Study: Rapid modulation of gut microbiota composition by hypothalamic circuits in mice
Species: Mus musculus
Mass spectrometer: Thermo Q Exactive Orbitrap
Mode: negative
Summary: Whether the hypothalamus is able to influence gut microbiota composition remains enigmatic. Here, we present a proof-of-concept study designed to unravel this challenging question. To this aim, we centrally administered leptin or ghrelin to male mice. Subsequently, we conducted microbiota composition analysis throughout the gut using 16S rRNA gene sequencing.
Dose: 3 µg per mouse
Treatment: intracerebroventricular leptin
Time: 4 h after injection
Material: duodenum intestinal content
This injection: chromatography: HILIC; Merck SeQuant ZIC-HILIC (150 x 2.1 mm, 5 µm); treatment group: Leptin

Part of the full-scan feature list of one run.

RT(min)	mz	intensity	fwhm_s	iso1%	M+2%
28.98	71.014	2.8e5	145	-	-
28.98	229.006	2.0e5	196	-	-
28.98	183.005	1.3e5	42	-	-
28.98	182.975	6.6e4	42	-	-
28.98	216.881	6.2e4	51	-	-
28.98	135.021	5.7e4	48	-	-
28.98	417.873	3.8e4	23	-	-
28.98	450.286	3.7e4	51	-	-
28.98	170.058	2.6e4	39	-	-
29.04	183.058	5.4e4	26	-	-
29.04	286.141	3.3e4	42	-	-
29.09	229.004	1.5e5	273	-	-
29.09	91.022	3.9e4	83	-	-
29.09	780.236	3.5e4	19	-	-
29.09	191.108	2.8e4	90	-	-
29.14	94.012	3.5e4	129	-	-
29.14	200.956	2.5e4	32	-	-
29.14	172.099	2.5e4	29	-	-
29.20	182.971	4.1e4	38	-	-
29.20	247.989	3.4e4	42	-	-
29.20	327.095	3.2e4	29	-	-
29.20	151.041	2.4e4	35	-	-
29.25	182.982	4.2e5	145	-	-
29.25	127.005	2.6e4	48	-	-
29.30	91.027	2.4e5	48	-	-
29.30	90.980	1.5e5	48	-	-
29.30	90.997	1.0e5	26	-	-
29.30	146.961	6.9e4	48	-	-
29.30	121.042	3.5e4	58	-	-
29.30	187.935	2.8e4	38	-	-
29.36	68.996	9.3e5	48	-	-
29.36	71.014	2.8e5	38	-	-
29.36	63.993	1.1e5	168	-	-
29.36	202.930	4.6e4	48	-	-
29.36	185.057	3.7e4	96	-	-
29.36	253.835	3.0e4	112	-	-
29.41	72.993	8.7e4	116	-	-
29.41	307.873	3.2e4	29	-	-
29.46	164.939	6.9e4	138	-	-
29.46	90.990	5.4e4	26	-	-
